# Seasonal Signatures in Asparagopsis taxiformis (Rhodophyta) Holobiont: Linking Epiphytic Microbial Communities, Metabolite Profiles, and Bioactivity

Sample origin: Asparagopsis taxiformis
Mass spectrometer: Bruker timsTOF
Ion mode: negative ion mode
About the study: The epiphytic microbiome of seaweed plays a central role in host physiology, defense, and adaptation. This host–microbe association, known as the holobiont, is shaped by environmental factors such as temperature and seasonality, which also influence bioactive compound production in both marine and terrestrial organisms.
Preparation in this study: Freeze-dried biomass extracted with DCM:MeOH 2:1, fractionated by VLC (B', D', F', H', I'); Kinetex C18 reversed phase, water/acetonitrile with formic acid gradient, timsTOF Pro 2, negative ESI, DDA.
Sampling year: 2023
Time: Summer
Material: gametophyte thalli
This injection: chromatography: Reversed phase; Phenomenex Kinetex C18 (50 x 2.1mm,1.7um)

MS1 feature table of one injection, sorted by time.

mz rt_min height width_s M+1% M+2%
432.2488 9.22 6.5e3 5 - -
434.2468 9.22 5.5e3 5 - -
470.2239 9.22 5.2e3 7 - -
295.2648 9.25 1.4e4 10 22 -
695.3129 9.28 4.5e4 6 35 -
681.2969 9.28 2.5e4 6 - -
288.7791 9.31 9.5e3 71 - -
766.9369 9.33 5.5e3 13 28 -
730.9617 9.33 5.3e3 13 32 -
134.8949 9.33 3.9e3 73 - -
290.7761 9.33 3.7e3 55 - -
700.3251 9.36 3.7e4 22 33 6
516.2889 9.36 5.5e3 22 34 -
446.2424 9.36 4.3e3 47 - -
640.3030 9.36 3.3e3 25 - -
476.2761 9.36 3.1e3 26 - -
686.3095 9.38 6.4e4 22 31 6
486.2186 9.38 3.6e4 6 26 25
494.2495 9.38 3.0e4 6 30 110
484.2207 9.38 2.8e4 6 22 -
508.2652 9.38 2.4e4 6 30 99
448.2439 9.38 1.3e4 6 - -
450.2417 9.38 1.2e4 6 - -
468.2898 9.38 7.9e3 60 - -
680.3188 9.38 5.8e3 22 35 20
666.3035 9.38 3.3e3 24 - -
407.2661 9.41 9.1e4 64 - -
453.2716 9.41 2.6e4 39 - -
409.2657 9.41 9.6e3 63 - -
494.3500 9.41 6.4e3 6 - -
186.9263 9.41 3.3e3 22 - -
443.2428 9.44 3.2e4 50 31 46
269.2491 9.46 9.4e4 8 19 2
467.2873 9.46 2.3e4 60 - -
307.2647 9.48 3.4e3 9 - -
479.3746 9.51 2.3e5 8 31 6
465.3590 9.51 6.6e4 8 33 -
172.9107 9.51 2.0e4 48 - -
454.2737 9.51 8.7e3 38 36 -
491.3741 9.51 3.8e3 6 - -
242.1767 9.60 3.7e4 11 - -
157.1236 9.60 2.1e4 11 - -
765.4827 9.60 4.6e3 7 - -
658.2783 9.63 2.5e4 11 29 -
672.2940 9.63 1.4e4 11 - -
720.2957 9.71 4.4e3 11 - -
591.4640 9.71 4.3e3 28 44 -
295.2649 9.73 1.3e5 7 22 3
409.3115 9.73 5.4e3 5 - -
625.5601 9.73 3.4e3 10 46 -
605.4794 9.73 3.3e3 24 39 -
441.3020 9.78 3.5e3 5 - -
369.3018 9.82 4.8e3 10 - -
527.3960 9.84 6.7e3 6 - -
493.3537 9.86 6.3e3 6 - -
479.3392 9.86 4.3e3 6 - -
339.3274 9.89 2.0e4 11 24 -
473.2827 9.89 4.7e3 7 - -
672.2940 9.92 2.1e4 10 34 -
488.2574 9.92 5.3e3 10 - -
658.2782 9.95 5.3e4 10 28 5
613.5607 9.95 1.2e4 7 46 -
391.0216 9.95 6.2e3 16 - -
612.2736 9.95 4.3e3 10 - -
405.0375 9.95 4.0e3 13 - -
283.2648 9.98 4.8e5 8 19 2
686.3094 9.98 2.2e5 14 30 5
700.3252 9.98 8.3e4 14 31 6
516.2890 9.98 1.5e4 14 30 -
640.3041 9.98 1.1e4 14 35 -
676.2793 9.98 9.6e3 14 32 30
581.4061 9.98 6.5e3 6 - -
476.2762 9.98 6.2e3 14 34 -
496.2826 9.98 5.5e3 14 31 -
441.2634 9.98 4.6e3 58 31 -
556.3024 9.98 4.6e3 14 34 -
666.3043 9.98 3.2e3 16 51 -
332.2976 10.00 5.1e3 14 - -
680.3183 10.00 4.1e3 14 35 -
365.3430 10.03 8.7e3 11 30 -
477.3592 10.03 8.2e3 7 32 -
451.2938 10.10 9.1e3 118 32 -
425.3066 10.13 6.3e3 6 - -
445.3695 10.15 3.9e4 10 35 6
949.6112 10.15 3.2e3 11 58 -
935.5950 10.15 3.2e3 8 45 -
720.2952 10.26 7.7e3 11 38 -
328.2861 10.26 5.2e3 9 - -
309.2805 10.28 9.2e3 11 - -
693.4130 10.28 7.1e3 6 - -
405.2867 10.28 5.9e3 80 - -
377.2955 10.34 5.5e3 65 24 -
697.4065 10.37 4.5e3 7 - -
389.3098 10.42 1.3e5 82 29 -
375.2941 10.42 8.4e4 70 28 -
365.3429 10.42 3.7e3 18 - -
365.2655 10.42 3.4e3 51 - -
329.2888 10.48 1.0e5 110 25 5
297.2805 10.48 7.9e3 8 - -
686.3093 10.51 9.5e4 15 31 6
700.3251 10.51 3.7e4 15 31 7
391.3116 10.51 8.9e3 78 - -
445.3331 10.51 3.9e3 8 - -
676.2784 10.54 7.9e3 15 30 36
431.3180 10.54 3.2e3 6 - -
417.3388 10.61 2.3e4 9 30 -
668.3192 10.61 2.1e4 9 27 -
463.3435 10.61 2.0e4 7 - -
477.3592 10.61 1.8e4 9 32 -
479.3744 10.61 1.8e4 7 31 -
465.3590 10.61 1.6e4 7 30 -
682.3346 10.61 8.4e3 9 33 -
759.5272 10.61 3.9e3 11 44 -
351.2036 10.61 3.8e3 111 - -
745.5115 10.65 4.3e3 11 45 -
522.3932 10.68 9.4e3 95 22 -
720.2951 10.68 5.7e3 13 33 -
182.9890 10.68 4.4e3 153 - -
328.2864 10.68 3.1e3 14 - -
112.9858 10.71 2.4e4 112 - -
293.1766 10.71 5.6e3 187 22 -
555.2681 10.71 3.0e3 88 - -
326.2709 10.74 1.9e4 9 23 -
409.3115 10.74 1.8e4 7 32 -
695.4284 10.74 1.7e4 9 47 16
450.2969 10.74 1.7e4 94 - -
818.3087 10.74 6.1e3 27 - -
832.3242 10.74 5.9e3 27 41 -
620.4847 10.74 5.4e3 76 - -
736.2902 10.74 5.3e3 11 41 -
344.2809 10.74 4.4e3 15 36 -
403.3255 10.74 3.6e3 74 - -
519.3913 10.77 2.8e5 93 38 12
687.5793 10.77 1.2e5 69 53 23
831.6757 10.77 9.0e3 76 - -
161.1006 10.77 5.1e3 57 - -
282.2810 10.77 4.9e3 13 - -
664.4908 10.77 3.8e3 72 - -
162.9827 10.80 8.7e3 7 - -
715.6101 10.80 6.9e3 63 - -
395.3903 10.80 5.0e3 21 - -
789.5730 10.80 3.9e3 21 48 -
775.5580 10.80 3.8e3 17 50 -
833.6784 10.80 3.0e3 65 45 -
141.0172 10.80 3.0e3 49 - -
449.2950 10.83 4.5e4 97 - -
581.3593 10.83 5.6e3 69 30 -
785.6703 10.86 2.5e4 62 68 32
476.3872 10.86 6.2e3 63 - -
547.4227 10.86 6.1e3 82 - -
771.5273 10.86 4.5e3 21 48 -
762.5808 10.86 4.3e3 62 - -
467.2329 10.86 3.8e3 54 37 -
785.5427 10.86 3.7e3 21 53 -
336.3278 10.89 1.6e5 8 23 -
617.4831 10.89 7.3e4 79 51 23
641.5739 10.89 2.7e4 44 51 20
396.3489 10.89 1.5e4 8 - -
611.3304 10.89 8.6e3 51 48 -
172.9582 10.89 6.6e3 17 - -
232.9250 10.89 5.3e3 9 - -
701.5424 10.89 4.5e3 48 57 33
759.6186 10.89 3.8e3 57 55 -
533.4070 10.92 1.2e5 60 42 14
654.3036 10.92 2.8e4 8 29 -
484.3063 10.92 2.0e4 8 - -
380.7146 10.92 1.3e4 47 - -
832.6785 10.92 5.9e3 73 - -
681.4127 10.92 5.8e3 11 37 26
499.3425 10.92 3.7e3 15 - -
170.8451 10.92 3.0e3 86 - -
462.3595 10.96 1.7e5 8 33 -
701.5948 10.96 6.7e4 51 54 23
716.6054 10.96 5.5e3 41 58 59
497.3280 10.96 4.8e3 17 - -
729.6266 10.96 4.0e3 43 54 -
525.3112 10.96 3.9e3 76 41 -
840.4776 10.96 3.8e3 29 50 63
523.1263 10.96 3.6e3 11 - -
804.5012 10.96 3.3e3 29 54 -
473.3857 10.99 2.1e5 68 35 11
509.3625 10.99 1.6e5 38 38 44
239.0781 10.99 3.2e4 75 19 11
587.3402 10.99 3.1e4 50 44 51
551.3634 10.99 1.9e4 51 46 22
365.1648 10.99 1.4e4 80 30 15
821.6467 10.99 7.7e3 29 60 60
705.5810 10.99 5.6e3 31 47 37
850.5062 10.99 4.0e3 33 56 -
419.1520 10.99 3.5e3 106 - -
357.3199 10.99 3.5e3 41 - -
485.2718 10.99 3.3e3 60 40 -
537.3934 10.99 3.2e3 44 44 41
718.3155 11.02 8.4e5 16 31 6
704.3000 11.02 8.0e5 16 31 5
312.2915 11.02 2.5e5 16 21 2
694.2711 11.02 1.6e5 15 30 34
677.5505 11.02 6.8e4 25 50 51
533.3527 11.02 5.1e4 51 42 17
423.0279 11.02 4.0e4 16 12 -
653.4596 11.02 2.1e4 27 49 50
598.2758 11.02 1.4e4 15 32 -
761.5789 11.02 6.3e3 62 - -
578.2694 11.02 6.0e3 15 37 -
172.8433 11.02 5.6e3 76 - -
638.2883 11.02 4.8e3 16 37 -
726.6259 11.02 4.8e3 31 40 -
452.0187 11.02 3.5e3 9 - -
515.2821 11.02 3.3e3 46 - -
719.5513 11.02 3.2e3 22 44 -
479.3059 11.02 3.2e3 54 - -
710.2656 11.02 3.1e3 11 - -
821.5423 11.05 1.4e5 9 51 15
835.5582 11.05 1.1e5 9 52 15
305.1980 11.05 4.0e4 83 24 -
811.5139 11.05 3.6e4 9 47 46
579.3583 11.05 2.9e4 77 41 -
593.3746 11.05 1.8e4 56 51 23
409.0122 11.05 1.7e4 16 10 -
775.5374 11.05 1.6e4 9 52 18
680.6201 11.05 6.3e3 27 51 21
597.3686 11.05 6.2e3 47 47 22
569.3298 11.05 5.9e3 23 44 50
549.3840 11.05 3.9e3 76 - -
659.2953 11.05 3.4e3 12 - -
648.3123 11.08 1.9e4 11 31 -
668.3189 11.08 1.6e4 11 32 -
662.3283 11.08 1.3e4 9 34 -
977.4622 11.08 5.6e3 17 53 56
682.3337 11.08 4.6e3 11 - -
723.4555 11.08 4.1e3 74 62 -
963.4468 11.11 8.3e3 16 51 43
221.0676 11.11 3.6e3 74 - -
461.3639 11.14 1.8e4 8 - -
311.2961 11.14 1.2e4 8 - -
127.0015 11.14 4.7e3 49 - -
163.0767 11.14 4.5e3 6 - -
953.4182 11.14 3.9e3 18 46 71
732.3310 11.14 3.0e3 24 - -
242.7904 11.16 3.4e3 12 - -
983.4146 11.16 3.3e3 11 53 51
240.7927 11.16 3.0e3 6 - -
815.5895 11.19 7.8e4 22 50 14
543.2700 11.19 5.0e4 7 27 98
557.2855 11.19 2.4e4 7 30 102
793.5446 11.19 1.2e4 25 - -
124.9245 11.19 1.1e4 8 - -
126.9223 11.19 9.7e3 8 - -
535.2390 11.19 8.3e3 7 - -
337.3116 11.19 6.5e3 7 - -
533.2411 11.19 6.5e3 7 - -
138.9400 11.19 3.9e3 9 - -
140.9382 11.19 3.5e3 9 - -
801.5740 11.22 1.2e5 19 48 14
434.3091 11.22 1.5e4 8 24 -
755.5681 11.22 1.1e4 26 54 14
663.4886 11.25 6.0e3 92 - -
459.3487 11.25 5.2e3 6 - -
791.5452 11.27 2.9e4 25 48 -
794.5471 11.27 5.3e3 25 - -
481.3329 11.29 7.7e4 7 33 -
460.3439 11.31 5.2e4 7 33 -
483.3485 11.34 1.2e5 7 31 6
185.0612 11.34 3.8e4 7 13 -
519.3256 11.34 8.5e3 8 44 38
529.3542 11.34 6.3e3 7 - -
112.9858 11.36 2.1e4 39 - -
282.2811 11.39 3.6e4 11 18 -
672.2741 11.39 6.4e3 11 33 -
353.3434 11.39 3.8e3 12 - -
686.3097 11.43 1.8e5 10 31 6
700.3253 11.45 5.6e4 12 30 6
676.2803 11.45 1.1e4 14 29 40
516.2888 11.45 6.2e3 15 35 -
640.3036 11.45 3.8e3 11 38 -
476.2766 11.45 3.1e3 14 - -
430.1619 11.49 1.4e4 8 25 -
497.3412 11.53 3.5e3 8 39 47
461.3639 11.54 1.2e4 9 - -
154.9476 11.58 4.2e3 28 - -
695.4284 11.62 5.7e3 16 46 -
236.9165 11.66 3.4e4 13 - -
237.9165 11.67 5.3e3 13 - -
376.8567 11.67 4.3e3 10 - -
240.9086 11.67 3.9e3 14 - -
318.8857 11.67 3.9e3 9 - -
238.9126 11.69 1.7e4 13 - -
178.9453 11.69 5.0e3 13 - -
378.8526 11.69 3.0e3 11 - -
180.9410 11.71 3.1e3 11 - -
176.9498 11.74 4.2e3 17 - -
286.8912 11.87 4.3e3 18 - -
246.8988 11.89 5.0e3 20 - -
352.8632 11.93 5.9e3 19 - -
118.9520 11.95 5.7e3 21 - -
392.8567 11.95 4.0e3 22 - -
546.8259 12.06 5.3e3 33 - -
140.9783 12.06 3.6e3 57 - -
824.7262 12.08 8.1e3 27 - -
100.9858 12.10 1.7e4 48 - -
718.7626 12.10 6.6e3 25 - -
434.8554 12.10 3.8e3 49 - -
612.7983 12.12 1.5e4 28 - -
416.8998 12.12 3.4e3 36 - -
632.7948 12.14 6.1e3 22 - -
384.8771 12.14 4.7e3 35 - -
673.7675 12.14 4.1e3 21 - -
355.8741 12.14 3.5e3 33 - -
771.7446 12.14 3.0e3 17 - -
141.0171 12.15 4.9e3 128 - -
522.8073 12.15 3.2e3 36 - -
440.8612 12.17 1.8e4 33 - -
640.7828 12.17 4.2e3 27 48 -
620.7861 12.17 4.0e3 26 - -
400.8688 12.19 4.7e4 33 9 3
188.9397 12.19 3.6e4 56 - -
347.8872 12.19 1.4e4 27 11 -
506.8332 12.19 1.2e4 33 - -
312.9149 12.19 1.1e4 45 - -
559.8162 12.19 5.0e3 27 - -
408.8565 12.19 4.7e3 33 - -
334.8970 12.21 3.5e4 39 - -
367.8834 12.21 1.4e4 27 15 -
417.8621 12.21 4.3e3 37 - -
162.9603 12.21 4.3e3 50 - -
294.9045 12.22 2.7e4 41 - -
206.9504 12.22 1.5e4 58 - -
579.8128 12.22 6.5e3 23 - -
350.8709 12.22 5.0e3 53 - -
456.8354 12.22 4.8e3 36 - -
685.7772 12.22 4.7e3 20 - -
587.7998 12.22 3.8e3 27 - -
228.9323 12.24 2.5e4 52 - -
665.7808 12.24 5.4e3 23 - -
375.8705 12.24 4.6e3 35 - -
310.8783 12.28 4.2e3 58 - -
376.9075 12.28 3.9e3 46 - -
144.9757 12.29 2.3e4 49 - -
416.8426 12.29 5.8e3 43 - -
117.9288 12.34 4.3e3 50 - -
194.9062 12.52 1.1e4 81 - -
328.8809 13.56 4.7e3 52 - -
394.8519 13.58 4.1e3 48 - -
222.9155 13.60 4.1e3 58 - -
416.8426 13.61 3.8e3 37 - -
440.8612 13.65 5.7e3 34 - -
350.8710 13.65 4.1e3 43 - -
144.9651 13.69 3.7e3 13 - -
239.0781 13.70 3.1e4 9 15 8
221.0675 13.70 5.4e3 9 - -
301.0527 13.70 4.4e3 9 - -
299.0451 13.70 3.4e3 10 - -
261.0600 13.72 7.7e3 9 - -
293.1764 13.75 6.8e4 6 18 -
236.1060 13.75 1.9e4 6 - -
221.1547 13.75 1.1e4 6 - -
220.1471 13.75 8.6e3 6 - -
315.1580 13.75 5.0e3 6 - -
182.9890 13.75 4.1e3 15 - -
506.8332 13.80 3.6e3 35 - -
122.9677 13.82 1.0e4 48 - -
310.8784 13.82 3.9e3 44 - -
204.9137 13.86 4.4e3 53 - -
140.9784 13.86 3.5e3 47 - -
277.1849 13.91 9.5e3 7 - -
209.1553 13.91 3.6e3 4 - -
244.9063 13.91 3.6e3 46 - -
235.1220 13.94 1.5e4 5 18 -
221.1550 13.94 8.9e3 6 - -
292.1926 13.94 6.8e3 5 - -
265.1481 13.94 3.4e3 5 - -
291.2004 13.96 5.8e3 7 - -
311.1694 14.00 4.4e3 5 - -
305.2159 14.03 3.6e3 7 - -
325.1850 14.07 3.6e3 8 - -
199.1706 14.31 3.7e3 7 - -
429.2476 14.36 3.5e3 42 - -
330.2914 14.37 4.7e3 41 - -
533.4069 14.39 4.9e3 31 - -
365.1645 14.41 7.6e3 31 - -
408.2680 14.43 7.0e3 35 - -
390.3122 14.43 3.2e3 29 - -
225.1863 14.43 3.0e3 4 - -
329.2887 14.44 1.8e4 43 - -
473.3855 14.44 1.1e4 29 35 14
443.2425 14.46 8.0e3 27 38 -
407.2658 14.48 2.3e4 36 - -
305.1979 14.48 1.9e4 33 24 9
389.3095 14.48 9.0e3 36 - -
509.3623 14.48 6.3e3 27 - -
467.2870 14.48 5.2e3 32 33 -
445.2398 14.51 4.0e3 25 - -
718.3155 14.53 4.2e3 44 - -
205.1600 14.65 3.7e4 8 20 -
227.2020 14.76 1.6e4 6 - -
